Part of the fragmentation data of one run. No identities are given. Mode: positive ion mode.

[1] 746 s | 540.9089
ProductMz Int.
129.984 98
135.001 100
158.962 122
175.959 176
195.063 82
197.976 96
200.951 1000
201.972 53
202.983 73
226.948 116
227.950 62
243.943 111
249.924 102
265.962 105
269.985 69
291.150 78
309.142 62
331.189 89
336.918 107
340.926 42
378.919 105
446.923 87
473.221 102
538.258 62
538.831 82
539.011 96
539.362 127

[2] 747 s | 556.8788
ProductMz Int.
120.988 152
158.961 166
160.970 171
174.942 133
200.956 149
216.919 762
218.915 163
226.948 1000
236.144 124
239.086 113
242.923 119
243.939 152
244.956 149
270.975 152
276.926 122
280.898 133
336.918 119
352.895 329
354.892 235
355.055 141
361.160 146
362.921 193
430.917 196
472.913 135
478.879 116
554.020 116
554.413 166
555.360 152

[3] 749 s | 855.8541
ProductMz Int.
135.004 160
200.942 150
226.951 1000
294.941 206
311.008 144
336.952 160
362.930 184
378.916 175
379.915 144
380.895 153
401.946 150
411.095 175
416.199 190
430.907 537
446.902 224
447.906 380
448.943 163
462.906 163
508.585 193
512.809 156
513.931 160
582.863 163
608.892 141
634.887 153
652.890 141
666.826 163
702.880 141
796.747 141

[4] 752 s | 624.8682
ProductMz Int.
158.962 187
173.012 161
200.960 331
201.964 177
216.918 328
218.919 193
226.951 1000
227.952 251
242.930 222
268.930 141
271.981 148
294.934 344
308.908 177
327.088 199
336.930 145
352.893 437
354.908 148
420.879 277
421.898 251
422.878 296
430.914 232
434.883 170
437.175 148
477.374 183
488.869 187
492.895 170
566.864 177
608.871 283

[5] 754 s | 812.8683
ProductMz Int.
150.130 468
174.942 147
201.958 183
226.951 410
227.951 186
270.978 330
336.927 298
362.916 272
378.881 196
404.880 189
404.906 179
404.930 157
406.951 179
430.911 420
469.934 304
470.939 199
472.897 1000
474.940 218
540.889 484
542.923 163
566.881 189
608.873 285
610.917 147
650.974 151
676.858 170
710.826 160
786.823 186
788.878 157

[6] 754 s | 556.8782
ProductMz Int.
123.035 122
150.978 159
158.962 501
165.052 150
174.934 115
175.034 150
193.153 118
200.952 174
214.962 146
216.917 227
217.919 137
226.953 1000
230.935 143
251.147 143
255.140 128
268.941 115
272.283 215
285.097 128
293.106 140
325.165 131
330.889 153
336.923 156
351.996 122
366.895 140
421.253 150
502.888 171
554.865 230
555.332 215

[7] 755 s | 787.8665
ProductMz Int.
158.965 350
159.968 182
200.955 299
226.953 1000
243.948 178
270.977 153
294.953 207
298.915 204
303.225 150
311.922 169
312.918 153
317.139 239
336.924 194
339.006 166
352.827 156
362.929 373
374.130 207
383.079 172
394.897 153
404.925 166
447.905 156
472.919 194
478.874 153
502.897 175
545.434 162
666.834 175
718.863 159
725.732 156

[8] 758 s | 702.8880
ProductMz Int.
158.964 87
226.951 1000
227.957 43
228.960 55
294.939 94
295.944 38
362.929 171
363.936 31
430.912 153
432.912 39

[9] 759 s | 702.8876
ProductMz Int.
158.965 151
226.951 1000
294.941 72
362.928 334
430.916 79
498.908 40

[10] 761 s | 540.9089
ProductMz Int.
129.987 270
135.005 292
158.964 264
174.943 115
197.972 129
200.951 1000
201.066 56
201.960 188
202.820 96
224.938 143
226.946 208
228.944 129
243.931 101
245.073 152
264.126 132
265.101 124
265.957 157
270.978 166
283.118 157
310.924 90
325.166 171
336.938 177
356.943 121
403.145 110
425.324 65
507.286 110
520.540 90
539.333 107

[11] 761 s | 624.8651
ProductMz Int.
122.940 167
158.966 301
158.990 156
200.952 343
216.924 318
218.923 200
226.949 1000
227.951 145
230.948 140
265.955 247
294.936 159
316.922 170
338.932 170
352.000 137
354.892 137
358.373 156
362.929 159
363.181 164
366.902 233
396.884 134
411.136 153
420.821 137
453.014 164
489.765 134
505.279 137
554.380 162
559.357 134
621.401 148

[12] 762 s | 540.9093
ProductMz Int.
129.987 106
132.985 143
134.030 130
135.003 203
158.964 102
183.104 115
188.986 126
197.972 102
200.952 1000
204.055 99
226.954 645
230.939 119
265.956 102
268.850 82
270.972 108
271.018 115
294.954 150
311.933 99
315.150 113
336.917 75
347.212 124
356.263 196
362.935 139
518.328 86
538.456 115
539.265 99
539.297 95
539.344 102

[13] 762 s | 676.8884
ProductMz Int.
189.014 141
200.950 300
226.950 291
243.944 141
265.963 277
268.958 147
270.977 349
295.967 164
304.981 210
336.928 1000
337.937 193
362.922 173
371.984 167
402.955 176
404.921 219
407.967 144
469.925 274
472.898 452
475.995 135
514.917 133
515.880 133
540.874 150
540.944 150
542.927 173
582.895 190
650.839 153
651.878 133
673.805 164

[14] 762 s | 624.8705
ProductMz Int.
129.987 164
158.963 106
160.959 101
166.056 171
200.954 113
216.923 446
218.921 408
226.952 1000
252.165 128
268.133 128
284.900 116
285.108 108
285.929 93
287.938 118
294.938 98
298.911 101
340.367 101
352.898 113
354.916 159
373.960 116
413.861 126
421.271 149
540.907 128
542.885 141
572.863 101
610.861 113
622.405 154
623.365 106

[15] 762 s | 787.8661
ProductMz Int.
124.084 168
129.978 171
158.964 158
216.917 230
226.950 1000
243.021 164
243.940 161
269.099 188
294.933 174
295.121 227
310.911 174
311.935 220
327.137 201
343.185 204
352.909 184
362.925 197
379.926 464
380.955 181
387.262 161
409.154 174
430.908 164
446.914 181
448.948 352
498.904 161
599.844 164
639.466 171
659.163 168
745.781 164

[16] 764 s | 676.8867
ProductMz Int.
158.967 227
200.953 379
226.952 397
242.925 164
249.115 197
265.959 249
268.945 146
268.968 148
269.994 170
270.979 273
294.933 139
310.927 215
333.957 158
336.928 1000
337.926 164
339.971 136
362.921 242
381.308 158
401.954 221
404.913 836
406.694 136
472.906 461
498.893 158
540.880 312
583.881 176
608.879 173
653.860 173
666.953 136

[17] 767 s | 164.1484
ProductMz Int.
93.064 53
94.065 51
107.072 59
108.002 52
117.057 46
118.065 55
119.073 87
120.081 257
121.093 50
122.091 89
134.097 611
135.104 1000
136.082 57
136.109 107
147.087 47
148.110 103
149.121 166
150.117 48

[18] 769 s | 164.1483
ProductMz Int.
91.054 62
105.050 64
106.065 60
107.073 43
117.042 76
120.037 34
120.080 166
121.091 108
121.842 45
134.096 646
135.104 1000
136.107 180
137.038 36
137.115 45
146.096 52
148.113 147
149.120 139
150.124 97
151.126 44
164.145 174

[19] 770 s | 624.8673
ProductMz Int.
110.999 118
158.966 419
176.977 132
200.949 365
216.923 745
218.913 98
218.935 162
226.952 1000
227.959 230
263.130 137
282.977 128
290.895 116
333.944 112
336.921 130
352.888 107
362.931 146
366.900 102
369.205 109
404.932 102
421.028 155
422.896 102
434.898 114
465.226 116
472.898 105
473.894 112
512.354 109
559.498 114
623.218 123

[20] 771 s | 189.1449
ProductMz Int.
108.905 91
134.096 1000
134.979 38
135.102 277
146.086 111
148.109 111
149.119 732
150.124 98
157.069 86
159.096 206
160.110 109
161.116 200
172.114 86
173.109 124
174.120 95

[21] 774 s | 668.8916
ProductMz Int.
158.967 412
181.093 137
191.926 176
200.950 149
216.920 170
226.951 1000
227.949 149
265.974 152
272.111 155
294.945 239
325.021 194
336.931 275
362.925 469
394.902 161
395.883 146
396.886 131
401.945 221
429.123 203
430.913 794
431.922 149
498.903 266
519.889 146
531.548 137
532.838 212
566.885 278
598.844 134
638.862 134
667.391 197

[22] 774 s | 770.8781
ProductMz Int.
158.965 136
200.952 41
226.802 36
226.952 1000
227.959 36
279.983 42
294.939 193
295.002 33
295.961 47
336.932 43
362.928 452
363.923 80
364.919 49
414.315 32
417.339 36
420.883 37
428.788 35
430.913 283
431.912 90
432.935 54
440.045 32
472.917 35
495.850 31
498.906 42
634.531 33
634.873 48
634.913 34
683.418 37

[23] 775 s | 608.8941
ProductMz Int.
200.953 1000
226.952 128
227.949 108
236.134 117
265.966 243
266.965 177
268.943 110
270.975 182
294.936 173
302.726 103
310.911 128
321.960 139
325.049 108
333.951 231
336.683 106
336.926 755
337.932 148
362.920 187
381.293 108
394.877 106
404.914 506
406.945 126
406.979 106
411.194 103
430.912 164
447.900 121
472.894 151
524.860 110

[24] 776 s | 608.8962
ProductMz Int.
135.926 159
158.967 221
200.953 550
201.958 218
226.953 377
242.919 237
244.977 109
265.967 237
268.949 159
269.945 140
270.980 131
304.933 154
336.929 1000
337.936 237
338.931 176
362.930 383
379.919 162
380.928 140
385.045 142
404.915 810
434.905 123
446.895 129
469.932 117
472.903 265
516.907 112
540.870 148
540.911 142
606.742 115

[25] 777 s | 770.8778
ProductMz Int.
158.966 215
226.953 1000
227.200 42
227.961 82
228.963 43
265.968 48
270.976 41
277.147 48
294.937 256
362.928 548
368.142 42
413.263 43
425.186 46
430.915 419
431.919 54
434.893 46
438.193 53
452.398 48
462.892 48
485.829 54
486.355 49
498.894 64
566.892 97
603.834 44
622.888 45
664.797 43
676.862 46
705.852 50

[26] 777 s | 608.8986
ProductMz Int.
129.983 113
133.980 134
150.129 138
158.965 100
200.952 1000
201.952 108
226.953 378
227.952 96
243.944 125
249.151 123
264.176 121
265.964 119
268.940 187
269.083 136
270.981 113
294.939 106
311.930 119
336.929 435
337.934 102
340.908 96
346.108 127
362.938 115
366.917 106
405.199 100
430.922 125
467.773 163
488.860 134
515.885 100

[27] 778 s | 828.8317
ProductMz Int.
158.965 156
160.982 187
197.074 136
200.953 226
216.920 145
226.954 1000
226.978 164
270.983 223
294.955 128
349.159 131
352.900 318
354.892 217
361.206 128
362.936 234
366.902 145
420.003 131
420.888 526
422.877 259
430.916 320
484.851 178
540.882 201
557.991 170
566.902 265
644.905 161
660.811 136
700.880 150
777.794 139
796.802 192

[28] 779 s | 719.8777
ProductMz Int.
158.963 132
160.962 118
174.941 114
216.935 143
226.951 1000
227.949 107
240.288 125
242.932 257
243.943 107
244.990 136
294.938 207
307.148 95
309.142 123
311.920 114
313.035 152
333.955 146
362.927 343
363.665 109
363.923 102
381.294 116
404.933 98
466.819 98
538.796 116
540.886 105
544.200 109
556.845 118
658.599 102
717.374 109

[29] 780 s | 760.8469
ProductMz Int.
106.954 208
158.965 273
160.965 163
216.924 674
217.957 148
226.955 1000
228.955 154
243.929 151
276.926 181
294.938 282
295.944 166
315.901 169
336.923 160
352.897 520
353.922 172
354.893 172
362.930 205
363.298 154
420.884 270
422.897 231
430.915 196
472.905 160
473.929 172
498.894 163
540.883 193
608.889 267
638.866 172
658.614 151

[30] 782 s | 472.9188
ProductMz Int.
90.979 301
129.992 313
135.002 988
158.965 289
174.002 325
199.982 217
200.061 241
200.909 181
200.952 1000
203.062 175
204.998 247
226.951 626
230.922 319
239.973 265
242.935 229
307.894 223
321.172 169
363.183 325
427.257 247
427.298 265
470.476 211
471.210 319
471.333 319
471.383 235

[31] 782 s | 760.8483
ProductMz Int.
103.016 124
158.965 361
184.075 113
216.921 185
226.952 1000
227.956 219
284.909 134
294.946 162
336.932 124
352.894 172
354.906 113
362.925 156
404.918 120
420.887 506
420.954 172
421.918 109
422.875 105
430.908 111
472.901 141
473.914 128
498.909 170
502.884 143
514.034 109
517.297 124
530.851 130
540.898 151
558.842 109
638.870 118

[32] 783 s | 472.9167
ProductMz Int.
97.973 173
123.064 227
129.988 271
132.991 253
135.004 231
158.958 213
175.956 164
182.946 236
197.975 267
199.004 262
200.953 1000
227.952 178
234.077 218
281.104 218
325.060 133
331.196 71
337.165 147
395.796 200
407.221 120
413.178 138
471.076 142
471.268 280
471.326 240
471.391 111

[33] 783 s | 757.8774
ProductMz Int.
158.960 150
226.952 1000
227.965 123
265.974 160
270.991 153
279.977 138
336.927 126
362.930 279
363.934 123
364.922 126
391.228 116
404.927 119
413.271 136
420.883 501
430.920 337
488.875 196
499.905 133
514.896 119
556.861 121
566.906 114
614.310 148
616.813 123
634.924 116
676.873 363
680.274 116
692.857 186
694.844 123
744.852 281

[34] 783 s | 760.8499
ProductMz Int.
109.101 85
158.968 160
200.951 218
216.928 78
218.913 125
226.951 1000
242.935 76
270.982 153
294.937 153
298.922 76
336.926 74
352.899 175
354.890 78
362.926 192
372.162 75
403.270 79
420.888 289
422.887 71
430.925 124
472.906 127
498.907 127
503.887 76
528.885 76
540.884 111
561.828 72
575.554 110
608.876 71
702.894 71

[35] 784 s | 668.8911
ProductMz Int.
158.962 254
216.925 58
226.952 1000
227.951 55
242.925 80
249.144 49
258.910 52
259.159 66
260.954 48
266.142 48
294.936 127
305.179 46
351.188 54
362.056 51
362.928 292
378.906 47
394.877 45
407.172 52
430.913 423
431.020 68
465.239 56
494.132 48
498.908 158
502.868 49
559.448 49
570.840 57
634.865 86
636.902 59

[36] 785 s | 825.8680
ProductMz Int.
129.990 159
158.963 306
200.954 142
226.953 1000
228.950 139
265.965 292
294.936 280
352.886 162
362.927 237
368.171 185
376.319 139
420.897 254
422.902 139
430.911 309
431.925 168
472.910 153
482.845 142
486.846 145
488.869 269
498.907 243
556.858 303
583.900 171
608.879 147
609.882 173
678.862 165
692.856 153
715.826 173
812.920 159

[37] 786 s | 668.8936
ProductMz Int.
158.963 236
158.988 53
226.951 1000
227.953 80
228.071 49
294.939 91
302.078 50
329.234 53
330.174 72
336.920 51
362.927 320
363.929 117
394.876 64
401.245 56
420.887 52
430.914 607
431.918 65
437.172 57
491.939 59
498.904 314
530.853 50
566.884 240
568.891 47
603.508 79
626.845 50
634.880 74
638.408 47
665.312 51

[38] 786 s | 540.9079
ProductMz Int.
90.975 50
132.983 56
135.005 50
148.087 53
158.962 253
174.949 84
193.078 59
200.911 59
200.953 1000
201.961 67
202.891 56
202.964 67
203.007 45
226.949 164
227.948 51
242.048 61
249.926 49
252.876 60
264.922 68
268.941 70
310.925 101
328.880 45
362.927 48
378.914 101
379.902 54
404.921 51
475.303 55
475.334 44

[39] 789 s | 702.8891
ProductMz Int.
158.964 121
226.951 1000
294.938 142
362.927 348
363.925 30
430.916 139

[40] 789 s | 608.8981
ProductMz Int.
135.001 32
148.005 44
158.965 68
174.946 53
200.952 1000
201.954 64
202.955 36
222.159 33
226.951 224
242.924 53
249.155 65
250.155 44
272.957 34
294.950 32
299.048 33
310.926 58
321.127 33
336.928 267
361.238 40
366.324 36
378.913 95
404.910 59
446.905 46
461.174 34
463.871 35
472.937 32
548.359 32
564.778 35

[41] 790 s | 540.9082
ProductMz Int.
90.975 41
106.950 39
158.960 178
160.054 41
165.060 43
174.948 34
177.044 37
200.770 36
200.952 1000
202.953 40
218.058 37
221.943 34
226.948 78
227.948 51
233.073 34
254.906 36
309.904 43
310.925 118
312.872 53
334.914 52
336.920 43
362.921 37
366.192 43
379.220 35
420.352 35
420.862 35
442.871 49
524.225 37

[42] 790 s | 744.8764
ProductMz Int.
90.973 122
158.962 427
200.951 903
202.962 129
226.952 1000
228.968 149
262.886 126
268.948 172
307.373 135
326.129 131
336.927 750
362.919 199
378.920 165
404.915 583
405.917 140
406.870 140
421.201 138
430.918 214
442.859 126
442.930 162
446.920 153
450.865 122
462.895 140
472.899 176
578.770 124
582.895 176
650.863 165
679.873 131

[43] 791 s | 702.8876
ProductMz Int.
78.034 39
90.979 37
158.964 170
200.951 34
226.952 1000
227.952 127
228.952 33
246.941 40
280.900 31
288.920 71
291.917 38
292.910 37
294.939 66
295.945 33
362.930 436
363.922 74
364.925 65
393.834 43
396.192 45
424.898 43
428.890 37
430.912 179
430.966 33
431.915 39
468.853 34
498.899 48
567.342 35
593.132 33

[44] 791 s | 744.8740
ProductMz Int.
158.966 138
174.933 259
176.944 149
184.075 141
200.952 219
223.095 157
226.951 1000
268.939 133
288.928 285
305.138 162
310.908 133
335.185 191
336.930 616
338.963 141
404.919 626
408.913 136
428.881 154
430.911 261
472.908 984
492.886 133
540.892 564
541.898 259
576.859 138
582.871 175
608.878 130
609.127 130
609.888 149
742.373 141

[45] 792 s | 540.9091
ProductMz Int.
132.961 84
158.964 291
160.969 101
174.959 69
200.953 1000
220.937 75
226.752 86
226.950 425
235.129 78
238.931 83
242.923 89
262.925 83
268.964 92
273.064 83
294.944 99
306.895 81
310.931 92
337.934 72
352.887 83
366.882 70
370.884 70
376.876 78
379.911 73
390.311 73
396.846 67
402.879 84
488.843 81
539.330 86

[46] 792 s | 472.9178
ProductMz Int.
114.032 85
158.966 121
162.945 131
174.954 68
200.951 1000
202.993 107
205.950 111
226.923 76
226.953 127
238.907 97
242.926 147
277.807 91
287.125 87
292.900 109
296.080 68
296.916 56
308.802 97
309.135 87
313.133 81
319.046 48
334.889 44
342.887 123
347.149 74
417.185 117
423.177 81
426.804 107
450.207 89
471.314 50

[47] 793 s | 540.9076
ProductMz Int.
129.988 99
158.970 118
190.055 116
196.958 96
200.952 1000
226.951 94
227.961 94
240.898 91
262.148 96
268.943 79
272.970 87
279.126 97
282.899 80
288.924 113
292.904 87
308.894 92
360.892 85
377.178 87
384.866 99
394.858 94
402.771 91
402.881 96
406.884 87
432.866 92
436.863 152
460.874 84
508.839 87
539.271 116

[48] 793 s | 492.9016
ProductMz Int.
90.979 116
129.990 133
152.944 140
156.945 133
158.965 236
162.950 121
200.950 130
206.948 126
220.936 1000
221.945 130
226.950 150
230.928 116
238.932 130
240.951 160
262.926 130
263.930 116
264.933 116
272.949 128
288.924 764
289.925 143
306.928 116
318.786 116
356.918 126
389.117 128
408.785 150
418.849 130
435.275 121
470.869 153

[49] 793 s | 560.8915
ProductMz Int.
149.019 114
156.945 124
158.963 184
216.944 135
220.936 774
236.936 116
238.953 104
278.920 143
288.924 1000
288.978 116
289.919 82
290.924 112
313.063 110
332.022 96
332.911 124
352.906 108
354.906 102
356.899 94
357.900 124
376.876 86
424.911 153
428.863 108
430.873 86
484.830 86
506.795 108
548.824 120
552.490 100
558.344 92

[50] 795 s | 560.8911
ProductMz Int.
158.961 298
174.945 152
200.948 162
220.936 1000
222.943 195
226.947 275
236.908 182
267.983 152
278.895 215
288.921 983
290.927 176
304.914 182
318.871 146
346.893 159
347.182 146
354.897 338
356.854 185
362.871 149
375.852 149
379.325 149
380.856 182
403.181 202
470.263 232
482.827 152
482.867 166
493.813 149
496.851 185
548.407 189

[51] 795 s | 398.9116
ProductMz Int.
150.129 142
179.071 133
188.915 108
194.935 488
212.943 205
220.929 259
236.975 190
246.915 120
255.113 148
262.921 1000
276.888 211
283.253 135
287.904 108
292.886 160
305.885 135
310.907 139
313.886 139
329.177 175
332.947 111
336.858 172
337.377 154
337.878 111
343.233 154
351.881 142
356.887 135
360.112 123
372.875 117
380.869 142

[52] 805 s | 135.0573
ProductMz Int.
91.062 142
92.047 73
97.990 81
106.066 328
116.932 118
118.062 110
120.081 169
121.088 1000
122.093 105

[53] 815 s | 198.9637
ProductMz Int.
92.973 182
96.947 168
96.962 253
108.959 141
109.098 146
114.932 185
117.933 309
122.951 537
128.953 264
130.965 201
138.950 419
138.966 441
140.959 678
141.961 151
141.978 209
147.004 196
154.968 141
156.959 270
158.945 165
158.970 1000
172.961 171
174.970 264
175.976 160
176.979 849
180.967 154
181.987 162
192.979 162
194.988 256

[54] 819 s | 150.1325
ProductMz Int.
91.054 60
106.064 72
107.074 38
120.080 180
121.084 53
134.096 500
135.104 1000
136.107 175

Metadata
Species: Acropora yongei
Acquired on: maXis
Study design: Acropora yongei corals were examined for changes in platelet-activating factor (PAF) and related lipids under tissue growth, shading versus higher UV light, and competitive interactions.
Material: coral tissue extract
Method: C18 UPLC, positive ESI, maXis Q-TOF
Extract: 70% methanol
Data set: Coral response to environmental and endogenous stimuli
